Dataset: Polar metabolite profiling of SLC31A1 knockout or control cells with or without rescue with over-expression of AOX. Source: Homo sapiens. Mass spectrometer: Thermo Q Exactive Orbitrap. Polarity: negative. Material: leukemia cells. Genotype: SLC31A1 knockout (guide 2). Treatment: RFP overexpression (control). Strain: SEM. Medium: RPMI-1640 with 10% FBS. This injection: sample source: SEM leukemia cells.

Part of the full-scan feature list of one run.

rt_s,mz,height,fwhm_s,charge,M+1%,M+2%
139,117.046,1.8e5,10,-,-,-
139,167.046,1.7e5,18,-,-,-
139,518.052,1.6e5,5,-,-,-
139,382.985,1.5e5,9,-,-,-
139,112.040,1.3e5,15,-,-,-
139,396.034,1.2e5,12,1,35,-
139,105.046,1.2e5,10,-,-,-
139,421.018,1.0e5,7,-,-,-
139,173.119,9.9e4,15,-,-,-
139,392.057,8.5e4,15,-,-,-
140,662.061,2.5e5,10,1,51,-
140,584.111,8.9e4,10,-,-,-
141,381.982,9.0e5,9,-,-,-
141,182.987,2.9e5,15,-,-,-
141,179.056,2.3e5,34,-,-,-
141,202.109,1.7e5,13,-,-,-
141,134.049,1.3e5,6,-,-,-
141,138.986,1.0e5,10,-,-,-
141,383.977,1.0e5,9,-,-,-
141,185.082,9.2e4,7,-,-,-
141,130.017,8.0e4,17,-,-,-
142,157.087,1.5e5,49,-,-,-
142,146.025,1.0e5,19,-,-,-
142,381.059,8.8e4,18,-,-,-
142,290.991,8.0e4,19,-,-,-
142,168.013,7.6e4,21,-,-,-
144,380.056,6.0e5,13,-,-,-
144,178.984,3.6e5,7,-,-,-
144,135.015,1.6e5,15,-,-,-
144,166.015,1.2e5,48,-,-,-
144,194.005,8.9e4,7,-,-,-
144,604.047,8.2e4,17,1,28,-
145,147.057,8.1e5,27,-,-,-
145,112.988,1.7e5,21,-,-,-
145,413.943,1.6e5,15,-,-,-
145,185.112,1.0e5,9,-,-,-
145,121.999,1.0e5,9,-,-,-
145,111.020,9.8e4,28,-,-,-
145,71.890,8.5e4,7,-,-,-
145,200.003,7.5e4,6,-,-,-
147,179.000,3.4e5,12,-,-,-
147,668.971,8.4e4,34,-,-,-
147,169.087,8.1e4,6,-,-,-
148,113.024,5.2e5,52,-,-,-
148,171.005,3.6e5,15,-,-,-
148,173.002,1.6e5,15,-,-,-
148,167.083,1.1e5,9,-,-,-
148,210.023,9.4e4,12,-,-,-
150,171.999,1.5e6,15,-,-,-
150,647.992,7.0e5,35,-,-,-
150,261.937,6.9e5,14,-,-,-
150,126.012,6.6e5,15,-,-,-
150,151.005,4.6e5,68,-,-,-
150,648.986,3.9e5,39,-,-,-
150,148.988,3.4e5,10,-,-,-
150,310.003,3.0e5,13,1,13,-
150,192.067,2.6e5,19,-,-,-
150,162.993,2.1e5,39,-,-,-
150,149.991,1.9e5,54,-,-,-
150,148.945,1.7e5,24,-,-,-
150,219.078,1.2e5,27,-,-,-
150,222.972,1.1e5,12,-,-,-
150,306.056,9.0e4,4,-,-,-
150,366.058,8.8e4,22,-,-,-
150,147.066,8.6e4,16,-,-,-
150,139.051,8.3e4,7,-,-,-
151,91.022,6.2e5,55,-,-,-
151,179.000,4.7e5,18,-,-,-
151,149.000,4.0e5,16,-,-,-
151,149.994,4.0e5,57,-,-,-
151,449.971,2.1e5,37,-,-,-
151,115.040,2.1e5,39,-,-,-
151,148.985,1.7e5,6,-,-,-
151,247.073,1.5e5,21,-,-,-
151,137.072,1.2e5,22,-,-,-
151,442.933,1.2e5,31,-,-,-
151,71.890,1.0e5,6,-,-,-
151,86.025,9.2e4,7,-,-,-
151,121.998,9.1e4,6,-,-,-
151,226.036,8.2e4,14,-,-,-
151,129.031,8.0e4,13,-,-,-
151,201.982,7.9e4,12,-,-,-
151,194.989,7.7e4,9,-,-,-
151,266.013,7.7e4,13,-,-,-
152,260.050,8.3e4,18,-,-,-
153,163.052,8.3e5,28,-,-,-
153,83.014,6.9e5,19,-,-,-
153,128.009,2.1e5,15,-,-,-
153,209.009,1.9e5,18,-,-,-
153,194.065,9.5e4,13,-,-,-
153,793.549,8.0e4,9,-,-,-
154,220.019,1.3e6,71,-,-,-
154,223.986,1.3e6,52,-,-,-
154,448.967,1.0e6,40,-,-,-
154,193.062,9.3e5,19,-,-,-
154,178.984,4.5e5,10,-,-,-
154,468.954,3.5e5,27,-,-,-
154,588.052,1.4e5,19,-,-,-
154,204.051,1.3e5,8,-,-,-
154,120.995,1.2e5,9,-,-,-
154,222.971,1.2e5,3,-,-,-
154,742.543,1.2e5,13,-,-,-
154,180.012,8.4e4,6,-,-,-
154,290.061,8.3e4,22,-,-,-
154,272.050,8.0e4,24,-,-,-
154,320.072,8.0e4,14,-,-,-
154,200.003,7.5e4,6,-,-,-
156,365.065,3.5e5,22,-,-,-
156,123.010,2.2e5,6,-,-,-
156,74.991,9.1e4,6,-,-,-
156,205.160,7.9e4,12,-,-,-
157,174.997,1.6e5,45,-,-,-
157,121.998,9.7e4,6,-,-,-
157,116.014,9.2e4,14,-,-,-
159,224.978,7.2e5,42,-,-,-
159,122.995,7.1e5,52,-,-,-
159,179.989,3.9e5,61,-,-,-
159,133.995,3.7e5,70,-,-,-
159,144.030,3.1e5,24,-,-,-
159,166.015,1.2e5,13,-,-,-
159,822.584,1.2e5,18,-,-,-
159,178.051,9.9e4,16,-,-,-
159,209.003,9.4e4,19,-,-,-
159,348.047,8.4e4,6,-,-,-
159,71.890,8.3e4,6,-,-,-
160,165.993,2.9e5,54,-,-,-
160,166.985,2.0e5,48,-,-,-
160,191.047,1.6e5,25,-,-,-
160,151.001,1.6e5,12,-,-,-
160,221.022,1.5e5,21,-,-,-
160,224.987,1.2e5,28,-,-,-
160,340.033,1.1e5,19,-,-,-
160,297.026,9.7e4,9,-,-,-
160,141.983,9.0e4,7,-,-,-
160,108.004,8.3e4,13,-,-,-
162,136.994,9.2e5,58,-,-,-
162,179.001,4.1e5,13,-,-,-
162,148.024,2.9e5,68,-,-,-
162,124.003,2.3e5,40,-,-,-
162,130.017,1.4e5,28,-,-,-
162,297.048,9.4e4,8,-,-,-
162,175.052,7.5e4,9,-,-,-
163,122.003,8.3e5,68,-,-,-
163,195.004,8.1e5,74,-,-,-
163,339.030,6.2e5,19,-,-,-
163,101.061,5.2e5,22,-,-,-
163,533.992,4.1e5,15,-,-,-
163,211.073,3.8e5,21,-,-,-
163,563.021,2.7e5,13,-,-,-
163,407.002,2.4e5,24,-,-,-
163,149.042,1.6e5,18,-,-,-
163,112.988,1.4e5,7,-,-,-
163,173.018,1.4e5,28,-,-,-
163,96.970,1.3e5,24,-,-,-
163,163.985,1.1e5,31,-,-,-
163,491.884,1.0e5,31,-,-,-
163,199.991,1.0e5,9,-,-,-
163,201.973,9.3e4,6,-,-,-
163,237.090,7.6e4,4,-,-,-
164,240.052,8.3e4,16,-,-,-
165,397.948,4.2e5,28,-,-,-
165,181.062,4.1e5,33,-,-,-
165,178.984,4.0e5,9,-,-,-
165,353.050,3.8e5,13,-,-,-
165,98.025,3.3e5,33,-,-,-
165,149.000,3.3e5,6,-,-,-
165,151.998,2.8e5,52,-,-,-
165,522.083,1.8e5,24,1,28,-
165,399.058,1.4e5,8,-,-,-
165,534.995,1.2e5,13,-,-,-
165,196.007,1.1e5,7,-,-,-
165,182.987,9.7e4,18,-,-,-
165,399.943,8.3e4,13,-,-,-
165,552.093,8.3e4,34,-,-,-
165,96.009,7.6e4,12,-,-,-
166,121.030,1.0e6,27,-,-,-
166,87.009,8.0e5,18,-,-,-
166,190.055,4.2e5,18,-,-,-
166,109.041,2.6e5,58,-,-,-
166,72.009,1.5e5,15,-,-,-
168,176.029,1.4e5,31,-,-,-
168,146.025,1.1e5,12,-,-,-
168,153.031,9.8e4,12,-,-,-
168,180.013,9.6e4,9,-,-,-
169,490.882,5.1e5,32,-,-,-
169,84.009,1.6e5,40,-,-,-
169,151.000,1.4e5,12,-,-,-
169,185.112,1.3e5,24,-,-,-
169,122.033,1.2e5,7,-,-,-
169,89.027,1.2e5,39,-,-,-
169,287.998,1.1e5,21,-,-,-
169,415.008,9.7e4,21,-,-,-
169,126.020,8.4e4,18,-,-,-
169,354.030,7.8e4,13,-,-,-
171,209.057,9.1e5,28,-,-,-
171,116.035,4.8e5,24,-,-,-
171,366.971,4.3e5,25,-,-,-
171,378.988,3.5e5,30,-,-,-
171,179.046,3.5e5,39,-,-,-
171,198.041,1.9e5,18,-,-,-
171,148.946,1.7e5,15,-,-,-
171,130.931,1.6e5,33,-,-,-
171,341.100,1.1e5,33,-,-,-
171,763.567,1.0e5,6,-,-,-
171,213.041,1.0e5,16,-,-,-
171,90.035,9.1e4,6,-,-,-
171,236.068,9.0e4,12,-,-,-
171,116.014,8.7e4,18,-,-,-
172,178.984,3.7e5,10,-,-,-
172,148.988,3.0e5,10,-,-,-
172,123.010,1.9e5,12,-,-,-
172,480.892,1.1e5,8,-,-,-
172,847.008,9.6e4,7,-,-,-
172,251.013,9.5e4,6,-,-,-
172,178.978,8.8e4,7,-,-,-
172,323.089,8.2e4,7,-,-,-
172,96.009,8.2e4,6,-,-,-
172,201.973,8.1e4,7,-,-,-
172,225.041,7.9e4,6,-,-,-
174,210.061,1.1e5,12,-,-,-
174,131.035,1.0e5,18,-,-,-
174,745.562,7.7e4,6,-,-,-
175,253.047,4.7e5,23,-,-,-
175,257.031,3.4e5,15,-,-,-
175,179.056,2.4e5,7,-,-,-
175,320.973,2.1e5,16,-,-,-
175,274.057,1.9e5,27,-,-,-
175,149.043,1.6e5,10,-,-,-
175,139.051,1.5e5,12,-,-,-
175,117.056,1.1e5,13,-,-,-
175,99.045,1.0e5,16,-,-,-
175,293.078,1.0e5,20,-,-,-
175,219.041,9.2e4,21,-,-,-
175,223.026,8.6e4,3,-,-,-
175,223.980,8.1e4,9,-,-,-
176,257.050,3.3e5,28,-,-,-
177,319.970,1.5e6,22,-,-,-
177,128.035,6.7e5,134,-,-,-
177,130.017,1.4e5,7,-,-,-
177,492.878,1.3e5,25,1,19,-
177,436.047,1.1e5,15,-,-,-
177,140.035,8.1e4,9,-,-,-
178,290.979,4.7e5,21,-,-,-
178,186.005,1.1e5,6,-,-,-
178,173.009,1.1e5,19,-,-,-
178,449.013,9.6e4,12,-,-,-
178,107.062,8.3e4,7,-,-,-
179,167.994,7.0e5,18,-,-,-
179,88.004,2.5e5,184,-,-,-
179,204.981,1.3e5,12,-,-,-
181,124.992,1.1e6,15,-,-,-
181,396.999,7.5e5,25,-,-,-
181,166.999,4.6e5,15,-,-,-
181,461.908,4.4e5,25,-,-,-
181,106.996,1.9e5,13,-,-,-
181,152.983,1.7e5,7,-,-,-
181,321.966,1.5e5,21,-,-,-
181,142.051,1.4e5,10,-,-,-
181,141.020,1.2e5,7,-,-,-
181,154.996,8.9e4,6,-,-,-
181,121.998,8.7e4,6,-,-,-
182,552.935,9.8e4,11,-,-,-
182,149.000,3.1e5,6,-,-,-
182,94.996,2.4e5,7,-,-,-
182,171.030,2.2e5,16,-,-,-
182,269.031,2.2e5,6,-,-,-
182,87.045,2.2e5,16,-,-,-
182,88.988,1.5e5,6,-,-,-
182,112.988,1.4e5,7,-,-,-
182,672.911,1.0e5,13,-,-,-
182,151.040,1.0e5,12,-,-,-
182,184.894,9.3e4,10,-,-,-
182,152.938,7.9e4,9,-,-,-
182,311.089,7.5e4,9,-,-,-
184,448.922,1.6e5,15,-,-,-
184,135.030,1.3e6,19,-,-,-
184,122.995,6.3e5,4,-,-,-
184,161.009,5.7e5,18,-,-,-
184,171.013,1.8e5,12,-,-,-
184,131.035,1.5e5,7,-,-,-
184,145.051,1.4e5,16,-,-,-
184,126.990,1.2e5,9,-,-,-
184,194.007,1.0e5,15,-,-,-
184,153.959,9.0e4,9,-,-,-
185,152.972,1.1e6,40,-,-,-
185,117.019,9.6e5,13,-,-,-
185,153.988,3.2e5,13,-,-,-
185,169.015,2.4e5,16,-,-,-
185,448.920,2.2e5,16,-,-,-
185,191.020,2.0e5,9,-,-,-
185,341.958,1.4e5,12,-,-,-
185,185.112,1.2e5,6,-,-,-
185,262.962,1.2e5,6,-,-,-
185,223.980,1.1e5,7,-,-,-
185,146.025,9.1e4,10,-,-,-
187,366.979,8.3e5,28,1,16,13
187,367.971,5.5e5,28,-,-,-
187,149.000,3.6e5,7,-,-,-
187,165.997,2.9e5,67,-,-,-
187,133.051,2.6e5,10,-,-,-
187,886.860,2.6e5,15,-,-,-
187,200.956,2.4e5,12,-,-,-
187,186.965,1.9e5,7,-,-,-
187,275.988,1.9e5,18,-,-,-
187,141.955,1.8e5,12,-,-,-
187,140.971,1.5e5,12,-,-,-
187,126.012,1.2e5,6,-,-,-
188,340.954,7.8e5,31,-,-,-
188,426.999,6.2e5,18,-,-,-
188,426.985,4.1e5,15,-,-,-
188,427.016,2.5e5,7,-,-,-
188,428.874,1.0e5,10,-,-,-
188,274.984,1.3e6,26,-,-,-
188,854.890,1.2e6,16,1,38,-
188,89.024,1.0e6,19,-,-,-
188,151.964,8.0e5,38,-,-,-
188,120.009,4.9e5,70,-,-,-
188,212.965,4.3e5,9,-,-,-
188,152.983,2.8e5,9,-,-,-
188,876.870,2.6e5,12,-,-,-
188,179.056,2.2e5,15,-,-,-
188,177.997,1.6e5,7,-,-,-
188,149.043,1.4e5,18,-,-,-
188,325.020,1.3e5,9,-,-,-
188,404.931,1.1e5,10,-,-,-
188,301.996,9.8e4,4,-,-,-
189,462.901,2.1e5,22,-,-,-
190,426.968,8.0e5,21,-,-,-
190,426.962,7.4e5,15,-,-,-
190,179.992,4.9e5,67,-,-,-
190,856.886,4.4e5,13,-,-,-
190,153.007,4.3e5,18,-,-,-
190,94.996,3.4e5,9,-,-,-
190,216.933,2.9e5,24,-,-,-
190,291.950,2.1e5,12,-,-,-
190,426.708,1.9e5,4,-,-,-
190,431.934,1.7e5,12,-,-,-
190,148.947,1.4e5,7,-,-,-
191,139.989,5.3e5,6,-,-,-
191,136.004,4.3e5,16,-,-,-
191,149.993,4.2e5,7,-,-,-
191,106.996,4.0e5,6,-,-,-
191,184.970,3.5e5,18,-,-,-
191,366.970,2.4e5,6,-,-,-
191,151.001,1.7e5,7,-,-,-
191,370.036,1.4e5,16,-,-,-
193,294.961,1.3e6,38,1,9,-
193,156.966,5.6e5,22,-,-,-
193,383.951,5.2e5,19,-,-,-
193,293.953,2.6e5,6,-,-,-
193,105.022,1.9e5,6,-,-,-
193,414.920,1.7e5,25,-,-,-
193,275.013,1.5e5,4,-,-,-
194,139.964,3.7e5,24,-,-,-
194,129.092,2.4e5,10,-,-,-
196,291.957,1.6e6,51,-,-,-
196,123.999,1.2e6,7,-,-,-
196,152.983,5.2e5,7,-,-,-
196,619.961,3.7e5,4,-,-,-
196,106.736,3.0e5,16,-,-,-
196,153.039,1.7e5,13,-,-,-
197,322.981,2.6e5,31,-,-,-
197,335.947,1.9e5,7,-,-,-
197,154.015,6.5e5,26,-,-,-
197,71.014,4.5e5,6,-,-,-
197,231.955,3.5e5,7,-,-,-
198,339.962,8.4e5,32,-,-,-
199,185.961,7.1e5,23,-,-,-
199,127.972,6.6e5,19,-,-,-
199,212.018,2.9e5,6,-,-,-
200,106.996,1.5e6,12,-,-,-
200,293.968,1.5e6,32,-,-,-
200,257.871,1.3e6,4,-,-,-
200,73.029,1.0e6,10,-,-,-
200,136.994,9.7e5,26,-,-,-
200,339.085,5.7e5,12,-,-,-
200,168.966,5.0e5,31,-,-,-
201,430.931,8.5e5,30,-,-,-
201,520.964,5.1e5,12,-,-,-
202,152.984,1.0e6,6,-,-,-
202,130.023,8.3e5,16,-,-,-
202,114.968,6.8e5,19,-,-,-
202,619.961,5.0e5,4,-,-,-
202,243.990,3.6e5,8,-,-,-
203,230.947,9.6e5,23,-,-,-
203,155.986,7.5e5,7,-,-,-
203,181.992,6.0e5,15,-,-,-
204,277.992,1.2e6,5,-,-,-
204,353.975,8.8e5,4,-,-,-
204,138.980,7.8e5,6,-,-,-
204,87.996,7.6e5,9,-,-,-
204,80.965,6.7e5,131,-,-,-
204,255.063,6.0e5,18,-,-,-
204,108.003,4.4e5,12,-,-,-
204,235.978,3.4e5,4,-,-,-
204,416.947,3.3e5,11,-,-,-
206,170.958,1.3e6,32,-,-,-
206,128.964,9.1e5,26,-,-,-
206,127.972,7.8e5,6,-,-,-
207,395.914,9.5e5,7,-,-,-
